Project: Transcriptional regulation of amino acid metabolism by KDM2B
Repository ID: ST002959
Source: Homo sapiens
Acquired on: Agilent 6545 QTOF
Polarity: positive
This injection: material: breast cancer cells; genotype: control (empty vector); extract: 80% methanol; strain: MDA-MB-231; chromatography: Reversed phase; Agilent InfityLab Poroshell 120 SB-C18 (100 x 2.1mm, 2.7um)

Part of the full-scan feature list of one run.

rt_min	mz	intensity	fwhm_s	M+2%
1.02	262.992	4.0e5	4	-
1.02	330.930	3.5e5	4	-
1.02	362.956	3.5e5	3	-
1.02	346.978	3.0e5	4	-
1.02	171.991	2.8e5	4	-
1.02	400.938	2.8e5	3	-
1.02	414.954	2.7e5	3	-
1.02	332.963	2.6e5	4	-
1.02	348.941	2.6e5	4	-
1.02	426.900	2.1e5	3	57
1.02	182.961	1.9e5	4	-
1.02	201.973	1.8e5	3	-
1.02	198.939	1.8e5	4	-
1.02	376.972	1.5e5	3	-
1.03	88.991	1.3e6	5	-
1.03	110.009	1.2e6	4	-
1.03	161.029	1.1e6	4	-
1.03	114.988	1.1e6	4	-
1.03	181.001	1.1e6	5	-
1.03	172.978	1.1e6	4	-
1.03	214.988	1.0e6	4	-
1.03	125.986	8.8e5	5	-
1.03	146.030	8.4e5	5	-
1.03	140.952	7.1e5	5	-
1.03	143.997	6.3e5	7	-
1.03	160.045	6.2e5	3	-
1.03	174.975	6.0e5	4	-
1.03	85.591	4.5e5	7	-
1.03	109.035	4.4e5	4	-
1.03	144.947	3.6e5	5	-
1.03	195.017	3.1e5	5	-
1.03	277.956	2.9e5	5	-
1.03	258.927	2.6e5	3	-
1.03	401.938	2.5e5	3	-
1.03	416.951	2.4e5	3	-
1.03	217.951	2.4e5	3	-
1.03	304.968	2.3e5	3	-
1.03	231.966	2.2e5	3	-
1.03	314.953	2.2e5	3	-
1.03	202.970	2.1e5	3	-
1.03	442.877	2.0e5	3	-
1.03	193.019	1.9e5	3	-
1.03	93.022	1.8e5	4	-
1.03	241.999	1.8e5	4	-
1.03	236.958	1.8e5	3	-
1.03	232.180	1.6e5	9	-
1.04	305.147	4.9e5	2	-
1.04	180.040	4.6e5	5	-
1.04	158.012	4.1e5	5	-
1.04	311.141	2.1e5	3	-
1.05	268.960	1.1e6	3	-
1.05	402.901	8.5e5	3	-
1.05	282.975	8.1e5	3	-
1.05	320.934	6.3e5	3	-
1.05	266.927	5.3e5	3	-
1.05	282.127	4.7e5	3	-
1.05	284.937	4.0e5	3	-
1.06	386.924	1.4e6	3	-
1.06	522.899	1.4e6	3	-
1.06	590.886	1.4e6	3	-
1.06	205.957	1.3e6	3	-
1.06	454.912	1.2e6	3	-
1.06	170.957	6.9e5	4	-
1.06	538.876	5.3e5	3	-
1.07	492.882	1.5e6	3	-
1.07	597.873	1.0e6	3	-
1.07	191.076	6.0e5	4	-
1.07	225.204	6.0e5	5	-
1.07	259.063	2.9e5	3	-
1.07	584.870	2.2e5	3	-
1.07	202.191	1.6e5	9	-
1.08	744.841	1.3e6	2	-
1.08	600.283	1.1e6	4	-
1.08	474.937	6.5e5	3	-
1.08	441.297	6.0e5	5	-
1.09	193.131	1.4e6	5	-
1.09	251.159	1.1e6	8	-
1.09	218.186	9.7e5	7	-
1.09	160.180	4.7e5	7	-
1.09	263.146	4.5e5	4	-
1.09	82.027	2.3e5	5	-
1.11	186.912	1.3e6	3	-
1.11	582.273	6.4e5	3	-
1.11	198.985	5.0e5	3	-
1.11	138.052	4.1e5	2	-
1.11	293.151	3.9e5	5	-
1.11	236.071	3.0e5	5	-
1.11	111.089	2.2e5	5	-
1.12	234.894	1.3e6	3	-
1.12	302.829	1.0e6	2	-
1.12	124.937	8.1e5	3	-
1.12	308.847	6.9e5	2	-
1.12	304.826	6.7e5	2	-
1.12	166.934	4.6e5	3	-
1.12	144.952	4.5e5	3	-
1.13	714.579	3.7e5	2	-
1.16	629.564	2.1e5	3	-
1.16	619.580	2.0e5	4	-
1.17	472.694	1.6e6	4	-
1.17	506.626	1.4e6	4	-
1.17	606.567	1.3e6	4	-
1.17	550.606	1.3e6	4	-
1.17	618.595	1.2e6	3	-
1.17	614.601	1.2e6	3	-
1.17	608.567	1.2e6	4	-
1.17	504.628	1.1e6	4	-
1.17	630.595	9.5e5	5	-
1.17	564.584	8.6e5	3	-
1.17	114.893	8.6e5	4	-
1.17	532.649	8.2e5	5	-
1.17	674.557	8.0e5	3	-
1.17	590.606	7.5e5	4	-
1.17	288.768	7.4e5	3	-
1.17	588.610	7.1e5	3	-
1.17	732.513	7.0e5	3	-
1.17	676.553	6.9e5	3	-
1.17	734.511	6.8e5	3	-
1.17	664.526	6.8e5	4	-
1.17	784.436	6.6e5	4	-
1.17	286.771	6.2e5	4	-
1.17	672.559	6.1e5	3	-
1.17	792.468	5.9e5	3	-
1.17	794.465	5.7e5	3	-
1.17	666.525	5.4e5	4	-
1.17	648.567	5.1e5	4	-
1.17	788.474	4.6e5	3	-
1.17	806.449	4.5e5	3	-
1.17	688.557	4.5e5	5	-
1.17	800.413	4.4e5	3	-
1.17	528.655	4.3e5	4	-
1.17	808.444	4.3e5	3	-
1.17	730.515	4.2e5	3	-
1.17	644.595	4.1e5	4	-
1.17	764.483	3.9e5	2	-
1.17	100.917	3.7e5	3	-
1.17	704.527	3.5e5	4	-
1.17	708.521	3.4e5	4	-
1.17	346.727	3.3e5	4	-
1.17	462.644	3.1e5	3	-
1.17	170.854	3.1e5	3	-
1.17	680.500	2.9e5	3	-
1.17	850.430	2.6e5	3	-
1.17	864.426	2.5e5	4	-
1.17	866.419	2.5e5	4	-
1.17	766.480	2.0e5	3	-
1.17	848.431	1.6e5	4	-
1.18	516.674	1.5e6	4	-
1.18	560.636	1.5e6	3	-
1.18	350.810	1.5e6	2	-
1.18	298.817	1.4e6	4	-
1.18	466.749	1.4e6	3	-
1.18	414.736	1.4e6	4	-
1.18	524.706	1.4e6	3	-
1.18	354.779	1.3e6	4	-
1.18	574.632	1.3e6	5	-
1.18	496.686	1.3e6	3	-
1.18	626.626	1.3e6	2	-
1.18	406.793	1.3e6	2	-
1.18	336.833	1.3e6	2	-
1.18	464.752	1.2e6	3	-
1.18	572.636	1.2e6	5	-
1.18	156.877	1.2e6	4	-
1.18	474.691	1.1e6	4	-
1.18	512.682	1.1e6	4	-
1.18	412.738	1.0e6	3	-
1.18	486.657	1.0e6	3	-
1.18	530.652	1.0e6	4	-
1.18	244.870	9.0e5	3	-
1.18	522.711	8.7e5	3	-
1.18	470.696	8.6e5	4	-
1.18	554.645	8.5e5	3	-
1.18	582.665	8.2e5	3	-
1.18	632.595	8.1e5	5	-
1.18	562.587	7.9e5	4	-
1.18	186.911	7.3e5	3	-
1.18	410.766	7.2e5	2	-
1.18	684.585	7.2e5	3	-
1.18	278.922	7.2e5	2	-
1.18	416.731	6.9e5	4	-
1.18	640.626	6.6e5	3	-
1.18	690.554	6.5e5	5	-
1.18	646.569	6.1e5	3	-
1.18	790.471	6.0e5	3	-
1.18	302.828	5.9e5	3	-
1.18	692.552	5.9e5	3	-
1.18	580.669	5.8e5	3	-
1.18	742.543	5.8e5	3	-
1.18	682.589	5.4e5	3	-
1.18	358.774	5.1e5	3	-
1.18	686.582	5.0e5	3	-
1.18	706.526	4.8e5	4	-
1.18	251.160	4.7e5	3	-
1.18	424.763	4.4e5	2	-
1.18	736.508	4.4e5	3	-
1.18	700.582	4.2e5	3	-
1.18	404.685	4.1e5	3	-
1.18	802.498	4.0e5	3	-
1.18	404.821	3.9e5	2	-
1.18	364.808	3.8e5	3	-
1.18	744.543	3.8e5	3	-
